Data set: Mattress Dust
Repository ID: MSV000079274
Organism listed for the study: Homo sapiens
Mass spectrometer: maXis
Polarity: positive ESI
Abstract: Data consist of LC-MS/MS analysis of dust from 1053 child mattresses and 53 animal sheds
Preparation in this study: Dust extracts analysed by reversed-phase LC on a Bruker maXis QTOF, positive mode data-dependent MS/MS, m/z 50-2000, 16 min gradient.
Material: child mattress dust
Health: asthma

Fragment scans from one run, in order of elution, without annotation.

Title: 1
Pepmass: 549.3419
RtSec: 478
Ion m/z,abundance
144.0773,4.6
547.3298,4.8
547.3685,5.7
549.3406,100.0

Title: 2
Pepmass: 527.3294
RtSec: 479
Ion m/z,abundance
144.0784,5.5
524.3202,8.2
527.3287,100.0

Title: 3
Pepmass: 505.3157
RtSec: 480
Ion m/z,abundance
194.0267,3.1
260.1051,5.1
274.1230,3.5
325.0406,3.7
365.1393,3.6
371.1584,4.4
383.1169,3.7
435.1461,3.2
460.1669,10.9
461.1712,3.6
502.3003,4.0
503.3592,4.1
505.3153,100.0

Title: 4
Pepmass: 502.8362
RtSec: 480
Ion m/z,abundance
144.0792,79.0
246.0884,76.3
442.1517,100.0
460.1601,84.2

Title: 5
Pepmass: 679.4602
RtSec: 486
Ion m/z,abundance
679.4608,100.0

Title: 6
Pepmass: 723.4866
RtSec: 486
Ion m/z,abundance
723.4852,100.0

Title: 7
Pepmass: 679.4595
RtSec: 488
Ion m/z,abundance
677.3799,2.3
679.4598,100.0

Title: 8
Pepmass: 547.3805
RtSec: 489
Ion m/z,abundance
547.3799,100.0

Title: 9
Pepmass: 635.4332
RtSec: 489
Ion m/z,abundance
339.1571,3.9
635.4326,100.0

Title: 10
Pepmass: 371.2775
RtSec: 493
Ion m/z,abundance
309.2773,5.3
310.3064,7.3
371.2770,100.0

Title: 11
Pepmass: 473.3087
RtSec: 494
Ion m/z,abundance
309.2782,6.8
333.1447,5.9
354.3239,5.1
415.3010,29.1
416.3086,6.8
471.3279,6.1
473.3097,100.0

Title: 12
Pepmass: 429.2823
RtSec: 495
Ion m/z,abundance
139.1134,3.8
309.2794,59.2
310.2806,10.6
311.2738,5.3
371.2790,8.1
429.2820,100.0

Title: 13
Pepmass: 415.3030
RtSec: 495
Ion m/z,abundance
132.1020,16.5
309.2786,18.4
310.2877,5.3
354.3361,8.3
415.3025,100.0

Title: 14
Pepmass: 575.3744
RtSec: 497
Ion m/z,abundance
575.3755,100.0

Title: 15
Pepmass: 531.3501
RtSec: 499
Ion m/z,abundance
177.1088,5.2
531.3483,100.0

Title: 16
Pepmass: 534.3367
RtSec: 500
Ion m/z,abundance
531.3496,12.3
531.8246,6.3
532.3528,6.0
534.3367,100.0

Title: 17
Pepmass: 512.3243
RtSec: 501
Ion m/z,abundance
509.8147,6.8
512.3260,100.0

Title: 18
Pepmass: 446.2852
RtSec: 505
Ion m/z,abundance
446.2852,100.0

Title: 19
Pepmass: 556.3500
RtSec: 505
Ion m/z,abundance
333.1899,6.4
553.3627,7.6
556.3518,100.0

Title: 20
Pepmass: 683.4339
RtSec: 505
Ion m/z,abundance
512.3044,5.4
683.4337,100.0

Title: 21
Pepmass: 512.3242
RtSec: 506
Ion m/z,abundance
133.0869,3.9
144.0811,4.8
166.0862,3.1
177.1128,4.3
333.1844,4.7
377.2144,3.3
509.3191,7.3
509.8120,5.1
510.3192,4.4
512.3225,100.0

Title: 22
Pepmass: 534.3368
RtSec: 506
Ion m/z,abundance
133.0856,5.4
144.0786,4.2
166.0880,3.5
289.1620,7.0
333.1926,3.2
377.2117,3.4
531.3246,5.8
531.3874,4.3
534.3370,100.0

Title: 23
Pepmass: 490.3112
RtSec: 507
Ion m/z,abundance
133.0881,3.8
144.0762,3.2
177.1116,5.7
188.1039,2.6
221.1409,3.2
289.1615,4.1
333.1872,3.4
377.2142,2.7
487.3020,3.4
487.3596,5.5
487.8038,4.2
488.3645,3.8
490.3102,100.0

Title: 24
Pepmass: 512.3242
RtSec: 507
Ion m/z,abundance
166.0864,5.6
509.3163,8.4
509.8102,4.4
510.3297,5.3
512.3234,100.0

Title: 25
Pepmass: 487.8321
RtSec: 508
Ion m/z,abundance
133.0870,64.0
144.0785,55.5
177.1130,89.9
251.0809,56.3
289.1617,100.0
333.1878,78.5
465.2847,48.6
485.3416,60.3

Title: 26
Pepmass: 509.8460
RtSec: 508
Ion m/z,abundance
144.0795,4.0
507.3278,100.0
508.3334,46.0

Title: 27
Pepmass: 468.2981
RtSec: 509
Ion m/z,abundance
133.0887,5.0
144.0766,4.7
166.0911,4.0
177.1144,3.5
289.1580,3.4
333.1870,7.0
377.2119,4.8
385.1736,5.6
419.2175,3.7
443.7802,3.3
465.3029,9.6
465.7826,5.0
466.2809,2.9
468.2984,100.0

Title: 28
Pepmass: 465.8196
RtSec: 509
Ion m/z,abundance
127.0382,5.0
133.0874,6.1
144.0761,6.4
337.1587,7.9
377.1942,4.1
385.1773,6.2
463.3036,100.0
464.3074,52.9

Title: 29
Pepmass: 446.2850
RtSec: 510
Ion m/z,abundance
133.0828,4.2
177.1143,4.5
333.1894,6.6
417.2083,3.4
443.2683,3.3
443.7727,8.8
444.7791,3.9
446.2840,100.0

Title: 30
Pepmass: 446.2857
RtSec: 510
Ion m/z,abundance
177.1130,4.9
283.2601,6.5
333.1895,4.3
443.2707,5.2
443.3329,4.9
444.2807,3.4
446.2839,100.0

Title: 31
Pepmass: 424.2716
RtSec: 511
Ion m/z,abundance
309.2795,32.0
324.3275,10.6
385.1750,32.0
421.7660,25.8
422.2592,12.4
424.2716,100.0

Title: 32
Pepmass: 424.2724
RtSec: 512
Ion m/z,abundance
309.2820,48.8
324.3260,90.4
385.1764,44.8
386.1888,17.9
421.2631,21.9
421.7701,21.1
424.2694,100.0

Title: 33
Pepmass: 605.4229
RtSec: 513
Ion m/z,abundance
424.2681,1.5
605.4230,100.0

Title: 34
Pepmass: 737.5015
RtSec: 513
Ion m/z,abundance
177.1161,1.3
737.5007,100.0

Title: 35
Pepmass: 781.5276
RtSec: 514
Ion m/z,abundance
781.5295,100.0

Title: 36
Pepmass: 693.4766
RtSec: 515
Ion m/z,abundance
693.4764,100.0

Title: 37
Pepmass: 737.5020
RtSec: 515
Ion m/z,abundance
737.5002,100.0

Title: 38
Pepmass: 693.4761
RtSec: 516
Ion m/z,abundance
693.4760,100.0

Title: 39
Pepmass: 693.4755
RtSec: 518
Ion m/z,abundance
693.4763,100.0

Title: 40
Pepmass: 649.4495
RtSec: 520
Ion m/z,abundance
649.4485,100.0

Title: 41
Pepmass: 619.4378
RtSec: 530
Ion m/z,abundance
617.3832,3.1
619.4387,100.0

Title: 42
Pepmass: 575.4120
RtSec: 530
Ion m/z,abundance
541.8492,2.3
573.4260,3.0
575.4127,100.0

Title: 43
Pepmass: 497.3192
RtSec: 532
Ion m/z,abundance
133.0865,8.1
144.0767,4.5
497.3190,100.0

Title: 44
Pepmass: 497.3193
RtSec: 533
Ion m/z,abundance
144.0774,5.9
333.1855,3.9
377.2126,6.7
427.2008,6.0
494.3105,4.4
494.8158,6.7
497.3188,100.0

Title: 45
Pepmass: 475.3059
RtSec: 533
Ion m/z,abundance
133.0872,12.1
144.0788,7.5
221.1430,5.9
377.2142,6.3
473.3431,80.9
475.3060,100.0

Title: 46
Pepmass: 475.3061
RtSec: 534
Ion m/z,abundance
133.0877,6.1
472.2944,9.3
472.8018,5.9
473.3459,73.1
475.3042,100.0

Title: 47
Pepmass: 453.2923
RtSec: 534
Ion m/z,abundance
177.1136,7.1
450.2815,7.0
453.2914,100.0

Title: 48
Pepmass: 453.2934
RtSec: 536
Ion m/z,abundance
166.0920,9.5
437.2352,7.6
450.2848,7.2
453.2958,100.0

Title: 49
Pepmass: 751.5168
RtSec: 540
Ion m/z,abundance
751.5166,100.0

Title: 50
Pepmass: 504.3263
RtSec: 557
Ion m/z,abundance
144.0774,6.5
333.1868,5.8
502.3768,5.4
504.3253,100.0

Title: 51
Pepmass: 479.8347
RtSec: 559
Ion m/z,abundance
133.0870,55.8
144.0788,77.1
177.1124,100.0
289.1644,57.8
333.1883,85.8

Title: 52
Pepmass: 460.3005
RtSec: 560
Ion m/z,abundance
133.0860,7.6
457.7989,10.9
460.2992,100.0

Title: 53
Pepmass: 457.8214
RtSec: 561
Ion m/z,abundance
133.0864,100.0
166.0914,71.4
309.2762,77.0
310.2784,65.2
377.2164,73.9

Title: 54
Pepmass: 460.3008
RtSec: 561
Ion m/z,abundance
133.0857,6.0
333.1862,7.2
375.2082,4.8
457.2913,4.4
457.7960,4.4
460.2994,100.0

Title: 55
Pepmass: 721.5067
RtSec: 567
Ion m/z,abundance
720.7831,1.8
721.5078,100.0

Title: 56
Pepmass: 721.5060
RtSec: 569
Ion m/z,abundance
283.2672,1.0
721.5054,100.0

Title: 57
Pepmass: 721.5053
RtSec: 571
Ion m/z,abundance
721.5054,100.0

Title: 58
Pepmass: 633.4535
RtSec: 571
Ion m/z,abundance
633.4539,100.0

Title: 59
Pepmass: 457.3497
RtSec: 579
Ion m/z,abundance
339.3248,9.2
340.3315,3.5
457.3486,100.0

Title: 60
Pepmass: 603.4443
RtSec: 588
Ion m/z,abundance
600.4081,5.3
603.4425,100.0

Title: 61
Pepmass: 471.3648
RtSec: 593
Ion m/z,abundance
471.3655,100.0

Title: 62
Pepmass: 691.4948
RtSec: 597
Ion m/z,abundance
691.4958,100.0

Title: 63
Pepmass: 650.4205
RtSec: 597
Ion m/z,abundance
133.0896,6.6
166.0845,5.8
647.4695,48.8
648.4708,39.8
650.4192,100.0
